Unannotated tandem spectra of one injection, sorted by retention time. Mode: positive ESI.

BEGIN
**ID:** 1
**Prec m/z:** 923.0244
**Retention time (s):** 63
> m/z: 319.9268 Int.: 324
> m/z: 321.9330 Int.: 278
> m/z: 453.9618 Int.: 295
> m/z: 565.9609 Int.: 444
> m/z: 657.9740 Int.: 198
> m/z: 675.9729 Int.: 175
> m/z: 677.9775 Int.: 1000
> m/z: 789.9912 Int.: 774
> m/z: 790.9910 Int.: 198
> m/z: 923.0112 Int.: 797
END

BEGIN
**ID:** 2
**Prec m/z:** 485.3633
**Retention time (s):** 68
> m/z: 184.1799 Int.: 78
> m/z: 300.8209 Int.: 48
> m/z: 302.1995 Int.: 207
> m/z: 303.1891 Int.: 88
> m/z: 322.8498 Int.: 69
> m/z: 358.8849 Int.: 99
> m/z: 377.7968 Int.: 57
> m/z: 424.2813 Int.: 57
> m/z: 428.8538 Int.: 48
> m/z: 485.3561 Int.: 1000
END

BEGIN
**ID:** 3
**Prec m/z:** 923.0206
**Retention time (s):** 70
> m/z: 229.9255 Int.: 189
> m/z: 321.9290 Int.: 239
> m/z: 341.9406 Int.: 185
> m/z: 453.9607 Int.: 304
> m/z: 545.9620 Int.: 198
> m/z: 657.9760 Int.: 180
> m/z: 677.9777 Int.: 838
> m/z: 789.9896 Int.: 831
> m/z: 791.0067 Int.: 182
> m/z: 923.0096 Int.: 1000
END

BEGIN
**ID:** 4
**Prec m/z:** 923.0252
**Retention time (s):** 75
> m/z: 321.9296 Int.: 316
> m/z: 433.9380 Int.: 285
> m/z: 454.9280 Int.: 180
> m/z: 545.9454 Int.: 201
> m/z: 565.9592 Int.: 551
> m/z: 657.9774 Int.: 213
> m/z: 675.9855 Int.: 281
> m/z: 677.9771 Int.: 978
> m/z: 789.9844 Int.: 1000
> m/z: 923.0118 Int.: 935
END

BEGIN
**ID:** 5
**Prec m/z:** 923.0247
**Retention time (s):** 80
> m/z: 321.9297 Int.: 265
> m/z: 341.9382 Int.: 150
> m/z: 431.9434 Int.: 165
> m/z: 451.9623 Int.: 158
> m/z: 453.9547 Int.: 300
> m/z: 545.9469 Int.: 270
> m/z: 565.9606 Int.: 578
> m/z: 677.9758 Int.: 1000
> m/z: 789.9937 Int.: 970
> m/z: 790.9852 Int.: 168
END

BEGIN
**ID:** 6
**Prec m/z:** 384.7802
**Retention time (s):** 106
> m/z: 184.1715 Int.: 362
> m/z: 193.1376 Int.: 271
> m/z: 202.1070 Int.: 1000
> m/z: 234.1790 Int.: 334
> m/z: 284.1850 Int.: 487
> m/z: 302.1963 Int.: 286
> m/z: 324.2228 Int.: 218
> m/z: 334.7313 Int.: 857
> m/z: 335.2335 Int.: 520
> m/z: 384.7749 Int.: 842
END

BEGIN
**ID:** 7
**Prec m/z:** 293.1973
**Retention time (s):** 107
> m/z: 123.1188 Int.: 210
> m/z: 145.0495 Int.: 391
> m/z: 146.0507 Int.: 102
> m/z: 162.0771 Int.: 42
> m/z: 193.1397 Int.: 578
> m/z: 202.1096 Int.: 1000
> m/z: 203.1109 Int.: 80
> m/z: 206.1451 Int.: 40
> m/z: 228.1244 Int.: 104
> m/z: 284.1855 Int.: 63
END

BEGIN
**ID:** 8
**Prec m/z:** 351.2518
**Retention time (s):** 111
> m/z: 145.0516 Int.: 434
> m/z: 193.1420 Int.: 676
> m/z: 202.1091 Int.: 1000
> m/z: 203.1142 Int.: 178
> m/z: 234.1767 Int.: 194
> m/z: 284.1911 Int.: 234
> m/z: 302.1976 Int.: 370
> m/z: 324.2158 Int.: 306
> m/z: 334.7263 Int.: 275
> m/z: 345.2372 Int.: 328
END

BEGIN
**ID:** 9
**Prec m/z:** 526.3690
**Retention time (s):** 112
> m/z: 202.1082 Int.: 690
> m/z: 284.1850 Int.: 590
> m/z: 285.1859 Int.: 287
> m/z: 324.2134 Int.: 438
> m/z: 334.7399 Int.: 310
> m/z: 375.7686 Int.: 1000
> m/z: 376.2691 Int.: 544
> m/z: 385.2665 Int.: 649
> m/z: 467.3321 Int.: 474
> m/z: 485.2823 Int.: 766
END

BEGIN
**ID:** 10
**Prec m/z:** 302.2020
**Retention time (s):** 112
> m/z: 123.1170 Int.: 434
> m/z: 143.0953 Int.: 650
> m/z: 145.0500 Int.: 517
> m/z: 159.0659 Int.: 240
> m/z: 165.1069 Int.: 171
> m/z: 202.1077 Int.: 1000
> m/z: 203.1126 Int.: 251
> m/z: 216.1255 Int.: 550
> m/z: 227.1377 Int.: 182
> m/z: 245.1560 Int.: 309
END

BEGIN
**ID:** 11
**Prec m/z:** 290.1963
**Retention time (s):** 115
> m/z: 123.1169 Int.: 262
> m/z: 143.0945 Int.: 357
> m/z: 145.0512 Int.: 611
> m/z: 159.0684 Int.: 135
> m/z: 184.1335 Int.: 209
> m/z: 202.1105 Int.: 1000
> m/z: 203.1138 Int.: 160
> m/z: 216.1256 Int.: 360
> m/z: 245.1537 Int.: 302
> m/z: 284.1894 Int.: 168
END

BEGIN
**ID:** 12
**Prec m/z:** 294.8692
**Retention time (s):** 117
> m/z: 123.1178 Int.: 356
> m/z: 143.0954 Int.: 203
> m/z: 145.0509 Int.: 377
> m/z: 159.0671 Int.: 96
> m/z: 193.1408 Int.: 234
> m/z: 202.1101 Int.: 1000
> m/z: 203.1144 Int.: 105
> m/z: 216.1254 Int.: 422
> m/z: 228.1302 Int.: 84
> m/z: 245.1553 Int.: 96
END

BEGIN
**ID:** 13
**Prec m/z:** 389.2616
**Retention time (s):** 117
> m/z: 123.1190 Int.: 289
> m/z: 143.0939 Int.: 252
> m/z: 184.1353 Int.: 252
> m/z: 193.1408 Int.: 470
> m/z: 202.1101 Int.: 1000
> m/z: 203.1101 Int.: 221
> m/z: 216.1224 Int.: 387
> m/z: 245.1530 Int.: 260
> m/z: 284.1876 Int.: 243
> m/z: 284.6868 Int.: 572
END

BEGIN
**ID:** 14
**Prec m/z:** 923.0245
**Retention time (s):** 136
> m/z: 247.9338 Int.: 252
> m/z: 321.9296 Int.: 700
> m/z: 433.9427 Int.: 362
> m/z: 565.9607 Int.: 328
> m/z: 566.9498 Int.: 230
> m/z: 677.9730 Int.: 877
> m/z: 789.9841 Int.: 1000
> m/z: 790.9803 Int.: 310
> m/z: 807.9955 Int.: 362
> m/z: 923.0178 Int.: 945
END

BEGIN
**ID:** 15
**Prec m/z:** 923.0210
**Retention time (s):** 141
> m/z: 319.9362 Int.: 138
> m/z: 321.9274 Int.: 306
> m/z: 339.9315 Int.: 189
> m/z: 453.9519 Int.: 189
> m/z: 454.9337 Int.: 174
> m/z: 565.9606 Int.: 469
> m/z: 566.9387 Int.: 151
> m/z: 677.9792 Int.: 764
> m/z: 789.9982 Int.: 866
> m/z: 923.0181 Int.: 1000
END

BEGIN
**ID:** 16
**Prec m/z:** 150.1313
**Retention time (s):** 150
> m/z: 134.0974 Int.: 37
> m/z: 135.1040 Int.: 431
> m/z: 136.1074 Int.: 126
> m/z: 150.1281 Int.: 1000
END

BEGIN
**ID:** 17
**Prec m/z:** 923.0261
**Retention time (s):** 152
> m/z: 319.9294 Int.: 256
> m/z: 321.9352 Int.: 246
> m/z: 451.9709 Int.: 219
> m/z: 453.9529 Int.: 405
> m/z: 504.2501 Int.: 256
> m/z: 545.9546 Int.: 229
> m/z: 565.9517 Int.: 697
> m/z: 677.9750 Int.: 1000
> m/z: 678.9734 Int.: 262
> m/z: 789.9766 Int.: 844
END

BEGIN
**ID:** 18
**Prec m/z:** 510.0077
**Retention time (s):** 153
> m/z: 296.1903 Int.: 136
> m/z: 337.2552 Int.: 130
> m/z: 429.2521 Int.: 126
> m/z: 454.2302 Int.: 136
> m/z: 456.2483 Int.: 690
> m/z: 457.2529 Int.: 178
> m/z: 472.2459 Int.: 187
> m/z: 474.2578 Int.: 1000
> m/z: 475.2622 Int.: 323
> m/z: 507.2834 Int.: 153
END

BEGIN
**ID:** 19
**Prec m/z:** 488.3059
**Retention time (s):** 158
> m/z: 193.1533 Int.: 784
> m/z: 227.0440 Int.: 765
> m/z: 291.8963 Int.: 647
> m/z: 313.2208 Int.: 902
> m/z: 343.8417 Int.: 824
> m/z: 352.8758 Int.: 725
> m/z: 363.3660 Int.: 765
> m/z: 392.8314 Int.: 627
> m/z: 413.2687 Int.: 1000
> m/z: 470.2835 Int.: 549
END

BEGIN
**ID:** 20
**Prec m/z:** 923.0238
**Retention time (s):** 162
> m/z: 250.9130 Int.: 221
> m/z: 321.9310 Int.: 528
> m/z: 433.9401 Int.: 228
> m/z: 453.9525 Int.: 338
> m/z: 565.9696 Int.: 369
> m/z: 657.9590 Int.: 296
> m/z: 677.9676 Int.: 1000
> m/z: 678.9937 Int.: 262
> m/z: 789.9946 Int.: 987
> m/z: 790.9807 Int.: 197
END

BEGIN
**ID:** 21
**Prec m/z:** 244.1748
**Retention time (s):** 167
> m/z: 159.0699 Int.: 129
> m/z: 160.0717 Int.: 31
> m/z: 172.0745 Int.: 47
> m/z: 173.0816 Int.: 13
> m/z: 174.0901 Int.: 9
> m/z: 184.0771 Int.: 12
> m/z: 185.0805 Int.: 7
> m/z: 186.1014 Int.: 6
> m/z: 242.1524 Int.: 17
> m/z: 244.1709 Int.: 1000
END

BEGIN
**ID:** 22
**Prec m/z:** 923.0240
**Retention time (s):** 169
> m/z: 250.9182 Int.: 254
> m/z: 321.9278 Int.: 551
> m/z: 341.9335 Int.: 272
> m/z: 411.9413 Int.: 202
> m/z: 565.9589 Int.: 547
> m/z: 677.9785 Int.: 781
> m/z: 678.9707 Int.: 275
> m/z: 789.9962 Int.: 1000
> m/z: 790.9856 Int.: 237
> m/z: 808.0271 Int.: 209
END

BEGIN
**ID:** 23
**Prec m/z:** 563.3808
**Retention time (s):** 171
> m/z: 219.1763 Int.: 139
> m/z: 306.1950 Int.: 107
> m/z: 324.2024 Int.: 120
> m/z: 362.2681 Int.: 1000
> m/z: 363.2667 Int.: 286
> m/z: 373.2877 Int.: 82
> m/z: 388.2856 Int.: 95
> m/z: 440.3570 Int.: 78
> m/z: 442.4730 Int.: 74
> m/z: 563.3853 Int.: 145
END

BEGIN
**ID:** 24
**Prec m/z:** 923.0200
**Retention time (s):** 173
> m/z: 321.9300 Int.: 246
> m/z: 339.9455 Int.: 164
> m/z: 413.9243 Int.: 159
> m/z: 431.9542 Int.: 187
> m/z: 523.9676 Int.: 267
> m/z: 565.9623 Int.: 213
> m/z: 675.9739 Int.: 169
> m/z: 677.9705 Int.: 593
> m/z: 789.9854 Int.: 1000
> m/z: 923.0179 Int.: 940
END

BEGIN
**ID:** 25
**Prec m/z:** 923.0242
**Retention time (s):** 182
> m/z: 321.9276 Int.: 309
> m/z: 433.9448 Int.: 335
> m/z: 437.1859 Int.: 174
> m/z: 438.2030 Int.: 174
> m/z: 454.9330 Int.: 162
> m/z: 565.9614 Int.: 335
> m/z: 657.9691 Int.: 174
> m/z: 677.9817 Int.: 659
> m/z: 789.9943 Int.: 613
> m/z: 923.0107 Int.: 1000
END

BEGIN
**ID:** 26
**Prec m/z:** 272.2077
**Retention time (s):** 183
> m/z: 159.0706 Int.: 81
> m/z: 160.0746 Int.: 8
> m/z: 172.0778 Int.: 35
> m/z: 173.0848 Int.: 8
> m/z: 184.0793 Int.: 37
> m/z: 185.0847 Int.: 34
> m/z: 186.0909 Int.: 16
> m/z: 270.1884 Int.: 260
> m/z: 270.3211 Int.: 28
> m/z: 272.2046 Int.: 1000
END

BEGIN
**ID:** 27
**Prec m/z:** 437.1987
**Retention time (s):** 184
> m/z: 143.0914 Int.: 60
> m/z: 173.1226 Int.: 97
> m/z: 202.1101 Int.: 118
> m/z: 231.1454 Int.: 61
> m/z: 293.1793 Int.: 71
> m/z: 302.1901 Int.: 99
> m/z: 303.1274 Int.: 81
> m/z: 312.1740 Int.: 62
> m/z: 324.2222 Int.: 101
> m/z: 437.1945 Int.: 1000
END

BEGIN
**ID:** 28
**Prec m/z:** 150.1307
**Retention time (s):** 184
> m/z: 132.0068 Int.: 24
> m/z: 134.0969 Int.: 30
> m/z: 135.1052 Int.: 494
> m/z: 136.1073 Int.: 85
> m/z: 150.1290 Int.: 1000
END

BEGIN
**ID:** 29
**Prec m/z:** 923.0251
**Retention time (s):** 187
> m/z: 319.9250 Int.: 227
> m/z: 341.9324 Int.: 315
> m/z: 431.9458 Int.: 526
> m/z: 433.9419 Int.: 223
> m/z: 453.9417 Int.: 295
> m/z: 545.9590 Int.: 279
> m/z: 565.9636 Int.: 374
> m/z: 677.9789 Int.: 944
> m/z: 789.9929 Int.: 1000
> m/z: 923.0144 Int.: 900
END

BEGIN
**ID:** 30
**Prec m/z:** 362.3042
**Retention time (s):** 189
> m/z: 123.1166 Int.: 122
> m/z: 202.1098 Int.: 63
> m/z: 283.2650 Int.: 771
> m/z: 284.2678 Int.: 215
> m/z: 302.2008 Int.: 359
> m/z: 311.2934 Int.: 83
> m/z: 335.1536 Int.: 180
> m/z: 340.3220 Int.: 1000
> m/z: 341.3230 Int.: 214
> m/z: 353.1649 Int.: 131
END

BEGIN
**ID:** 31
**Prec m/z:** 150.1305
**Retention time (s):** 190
> m/z: 120.0801 Int.: 42
> m/z: 134.0996 Int.: 111
> m/z: 135.1049 Int.: 574
> m/z: 136.1051 Int.: 110
> m/z: 150.1287 Int.: 1000
END

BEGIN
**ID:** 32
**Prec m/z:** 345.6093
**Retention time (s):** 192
> m/z: 145.0528 Int.: 96
> m/z: 202.1086 Int.: 256
> m/z: 302.2007 Int.: 348
> m/z: 310.3181 Int.: 99
> m/z: 311.2963 Int.: 1000
> m/z: 312.3020 Int.: 151
> m/z: 324.2119 Int.: 104
> m/z: 326.2640 Int.: 130
> m/z: 326.7749 Int.: 236
> m/z: 343.2404 Int.: 119
END

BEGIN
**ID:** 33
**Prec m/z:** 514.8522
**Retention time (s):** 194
> m/z: 123.1152 Int.: 141
> m/z: 124.1225 Int.: 168
> m/z: 193.1392 Int.: 1000
> m/z: 202.1070 Int.: 189
> m/z: 281.0396 Int.: 93
> m/z: 302.1973 Int.: 216
> m/z: 312.2923 Int.: 174
> m/z: 345.2378 Int.: 158
> m/z: 368.3515 Int.: 93
> m/z: 424.3002 Int.: 102
END

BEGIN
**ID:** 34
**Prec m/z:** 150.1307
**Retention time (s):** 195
> m/z: 134.0955 Int.: 115
> m/z: 135.1062 Int.: 712
> m/z: 136.1063 Int.: 94
> m/z: 138.0941 Int.: 22
> m/z: 150.1286 Int.: 1000
END

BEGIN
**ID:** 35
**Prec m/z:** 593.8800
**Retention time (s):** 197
> m/z: 143.0990 Int.: 434
> m/z: 193.1467 Int.: 758
> m/z: 304.7069 Int.: 424
> m/z: 318.2170 Int.: 414
> m/z: 448.7988 Int.: 455
> m/z: 462.5141 Int.: 404
> m/z: 472.9915 Int.: 414
> m/z: 529.3594 Int.: 384
> m/z: 572.0654 Int.: 515
> m/z: 592.3239 Int.: 1000
END

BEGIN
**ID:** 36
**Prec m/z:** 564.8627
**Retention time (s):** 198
> m/z: 284.6846 Int.: 731
> m/z: 370.0077 Int.: 731
> m/z: 401.2515 Int.: 673
> m/z: 407.1879 Int.: 634
> m/z: 431.2431 Int.: 750
> m/z: 431.7727 Int.: 808
> m/z: 454.6651 Int.: 1000
> m/z: 508.1695 Int.: 750
> m/z: 518.7570 Int.: 769
> m/z: 550.0076 Int.: 750
END

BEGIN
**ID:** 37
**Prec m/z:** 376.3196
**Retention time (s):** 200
> m/z: 123.1157 Int.: 141
> m/z: 202.1052 Int.: 213
> m/z: 284.1870 Int.: 106
> m/z: 302.1986 Int.: 386
> m/z: 306.2560 Int.: 93
> m/z: 311.2972 Int.: 994
> m/z: 326.2739 Int.: 216
> m/z: 327.2697 Int.: 119
> m/z: 368.3515 Int.: 1000
> m/z: 369.3559 Int.: 220
END

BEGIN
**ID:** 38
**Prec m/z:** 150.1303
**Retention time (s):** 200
> m/z: 134.0997 Int.: 89
> m/z: 135.1051 Int.: 505
> m/z: 136.1053 Int.: 35
> m/z: 150.1284 Int.: 1000
END

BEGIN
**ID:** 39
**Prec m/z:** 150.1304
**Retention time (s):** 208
> m/z: 134.0954 Int.: 130
> m/z: 135.1048 Int.: 533
> m/z: 136.1084 Int.: 51
> m/z: 150.1288 Int.: 1000
END

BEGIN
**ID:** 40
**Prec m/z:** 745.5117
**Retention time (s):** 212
> m/z: 123.1156 Int.: 91
> m/z: 124.1156 Int.: 89
> m/z: 128.1075 Int.: 84
> m/z: 184.1734 Int.: 149
> m/z: 302.1974 Int.: 83
> m/z: 385.2483 Int.: 58
> m/z: 409.2979 Int.: 50
> m/z: 416.1401 Int.: 62
> m/z: 610.7507 Int.: 67
> m/z: 745.5035 Int.: 1000
END

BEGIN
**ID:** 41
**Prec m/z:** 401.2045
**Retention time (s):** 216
> m/z: 110.9690 Int.: 591
> m/z: 193.9868 Int.: 773
> m/z: 194.9672 Int.: 788
> m/z: 213.9825 Int.: 1000
> m/z: 248.9746 Int.: 970
> m/z: 266.9804 Int.: 879
> m/z: 285.9969 Int.: 621
> m/z: 303.2274 Int.: 576
> m/z: 386.9622 Int.: 652
> m/z: 399.3019 Int.: 939
END

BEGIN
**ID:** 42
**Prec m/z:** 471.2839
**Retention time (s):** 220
> m/z: 311.2933 Int.: 680
> m/z: 312.2970 Int.: 175
> m/z: 313.3034 Int.: 33
> m/z: 328.3221 Int.: 201
> m/z: 329.3248 Int.: 41
> m/z: 368.3495 Int.: 1000
> m/z: 369.3553 Int.: 426
> m/z: 370.3566 Int.: 67
> m/z: 468.4382 Int.: 573
> m/z: 469.4418 Int.: 391
END

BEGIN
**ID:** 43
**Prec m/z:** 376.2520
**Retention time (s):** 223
> m/z: 264.1261 Int.: 138
> m/z: 294.8985 Int.: 37
> m/z: 312.9102 Int.: 43
> m/z: 316.2293 Int.: 117
> m/z: 376.2472 Int.: 1000
END

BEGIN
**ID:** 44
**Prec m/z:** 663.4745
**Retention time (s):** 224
> m/z: 377.2695 Int.: 1000
> m/z: 447.2522 Int.: 896
END

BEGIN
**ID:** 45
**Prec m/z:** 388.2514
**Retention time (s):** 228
> m/z: 153.0965 Int.: 82
> m/z: 176.1065 Int.: 81
> m/z: 194.1176 Int.: 64
> m/z: 212.1262 Int.: 81
> m/z: 214.1339 Int.: 60
> m/z: 216.1082 Int.: 130
> m/z: 276.1229 Int.: 174
> m/z: 385.2944 Int.: 97
> m/z: 386.2976 Int.: 59
> m/z: 388.2483 Int.: 1000
END

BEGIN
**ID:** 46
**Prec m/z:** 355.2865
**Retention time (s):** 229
> m/z: 165.0951 Int.: 41
> m/z: 264.9514 Int.: 48
> m/z: 311.2052 Int.: 54
> m/z: 355.2835 Int.: 1000
END

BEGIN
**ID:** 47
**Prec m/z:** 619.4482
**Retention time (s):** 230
> m/z: 303.2169 Int.: 719
> m/z: 343.2007 Int.: 1000
END

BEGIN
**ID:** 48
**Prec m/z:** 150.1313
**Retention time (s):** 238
> m/z: 134.0954 Int.: 105
> m/z: 135.1047 Int.: 412
> m/z: 136.1074 Int.: 109
> m/z: 148.1155 Int.: 9
> m/z: 150.1288 Int.: 1000
END

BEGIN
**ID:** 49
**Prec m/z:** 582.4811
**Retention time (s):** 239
> m/z: 123.1183 Int.: 31
> m/z: 311.2968 Int.: 527
> m/z: 312.2974 Int.: 76
> m/z: 328.3246 Int.: 30
> m/z: 368.3528 Int.: 1000
> m/z: 369.3563 Int.: 396
> m/z: 370.3625 Int.: 35
> m/z: 374.7674 Int.: 23
> m/z: 394.3682 Int.: 67
> m/z: 450.4276 Int.: 34
END

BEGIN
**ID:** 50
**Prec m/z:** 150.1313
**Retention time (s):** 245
> m/z: 120.0814 Int.: 45
> m/z: 122.0930 Int.: 16
> m/z: 134.0973 Int.: 126
> m/z: 135.1054 Int.: 542
> m/z: 136.1067 Int.: 63
> m/z: 150.1293 Int.: 1000
END

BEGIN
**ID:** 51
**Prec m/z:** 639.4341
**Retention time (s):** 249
> m/z: 337.0238 Int.: 287
> m/z: 338.0272 Int.: 104
> m/z: 393.0891 Int.: 417
> m/z: 394.0789 Int.: 96
> m/z: 469.1094 Int.: 126
> m/z: 525.1829 Int.: 514
> m/z: 526.1877 Int.: 91
> m/z: 581.2440 Int.: 1000
> m/z: 582.2415 Int.: 222
> m/z: 637.3159 Int.: 116
END

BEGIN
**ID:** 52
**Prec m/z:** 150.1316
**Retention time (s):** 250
> m/z: 120.0793 Int.: 51
> m/z: 134.0970 Int.: 109
> m/z: 135.1050 Int.: 412
> m/z: 136.1066 Int.: 44
> m/z: 150.1294 Int.: 1000
END

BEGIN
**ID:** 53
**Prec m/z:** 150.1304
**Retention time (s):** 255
> m/z: 134.0978 Int.: 89
> m/z: 135.1055 Int.: 465
> m/z: 136.1082 Int.: 67
> m/z: 150.1289 Int.: 1000
END

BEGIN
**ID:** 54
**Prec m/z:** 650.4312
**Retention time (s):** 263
> m/z: 421.1311 Int.: 388
> m/z: 548.7544 Int.: 447
> m/z: 568.0458 Int.: 776
> m/z: 606.3947 Int.: 522
> m/z: 606.8889 Int.: 447
> m/z: 647.4568 Int.: 761
> m/z: 648.4488 Int.: 1000
END

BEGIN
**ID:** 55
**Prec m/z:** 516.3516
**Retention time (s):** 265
> m/z: 248.1269 Int.: 710
> m/z: 249.1259 Int.: 113
> m/z: 266.1402 Int.: 361
> m/z: 344.1840 Int.: 714
> m/z: 345.1813 Int.: 126
> m/z: 404.2066 Int.: 501
> m/z: 405.2120 Int.: 213
> m/z: 456.3032 Int.: 1000
> m/z: 457.3142 Int.: 190
> m/z: 458.3175 Int.: 154
END

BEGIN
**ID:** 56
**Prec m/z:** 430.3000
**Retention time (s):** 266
> m/z: 158.9641 Int.: 143
> m/z: 313.2018 Int.: 143
> m/z: 318.1671 Int.: 1000
> m/z: 319.1723 Int.: 262
> m/z: 427.3380 Int.: 190
> m/z: 428.3179 Int.: 171
END

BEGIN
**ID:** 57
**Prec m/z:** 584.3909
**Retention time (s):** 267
> m/z: 309.0719 Int.: 25
> m/z: 329.1758 Int.: 34
> m/z: 336.1900 Int.: 27
> m/z: 421.2546 Int.: 47
> m/z: 422.2540 Int.: 35
> m/z: 516.3315 Int.: 34
> m/z: 519.2599 Int.: 194
> m/z: 540.2778 Int.: 26
> m/z: 581.3747 Int.: 38
> m/z: 584.3854 Int.: 1000
END

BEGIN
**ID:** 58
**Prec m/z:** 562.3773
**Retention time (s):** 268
> m/z: 302.2295 Int.: 23
> m/z: 375.1987 Int.: 23
> m/z: 395.1848 Int.: 26
> m/z: 505.2920 Int.: 25
> m/z: 519.2619 Int.: 1000
> m/z: 520.2723 Int.: 260
> m/z: 521.2620 Int.: 84
> m/z: 559.4137 Int.: 273
> m/z: 560.4123 Int.: 96
> m/z: 560.8666 Int.: 23
END

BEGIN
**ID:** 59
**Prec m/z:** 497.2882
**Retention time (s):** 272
> m/z: 181.0957 Int.: 30
> m/z: 235.0526 Int.: 38
> m/z: 279.2037 Int.: 40
> m/z: 309.1446 Int.: 34
> m/z: 385.1563 Int.: 49
> m/z: 441.2124 Int.: 1000
> m/z: 442.2123 Int.: 313
> m/z: 443.2204 Int.: 40
> m/z: 494.2887 Int.: 31
> m/z: 495.3326 Int.: 40
END

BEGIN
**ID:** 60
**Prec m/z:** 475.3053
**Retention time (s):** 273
> m/z: 250.0676 Int.: 59
> m/z: 251.0486 Int.: 805
> m/z: 252.0518 Int.: 109
> m/z: 306.1295 Int.: 113
> m/z: 307.1126 Int.: 955
> m/z: 308.1146 Int.: 176
> m/z: 362.1901 Int.: 224
> m/z: 363.1738 Int.: 1000
> m/z: 364.1758 Int.: 242
> m/z: 419.2373 Int.: 93
END

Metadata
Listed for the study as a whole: unidentified soil organisms, unidentified plant colonizing microorganisms
MS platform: micrOTOF-Q II
Preparation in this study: Swabs soaked in ethyl acetate used to sample plant surfaces and soil; extracts analysed by LC-MS on a micrOTOF-Q II.
Material: soil swab
Extract: ethyl acetate
Title: Tomato Plant 3D Swabs with controls
MassIVE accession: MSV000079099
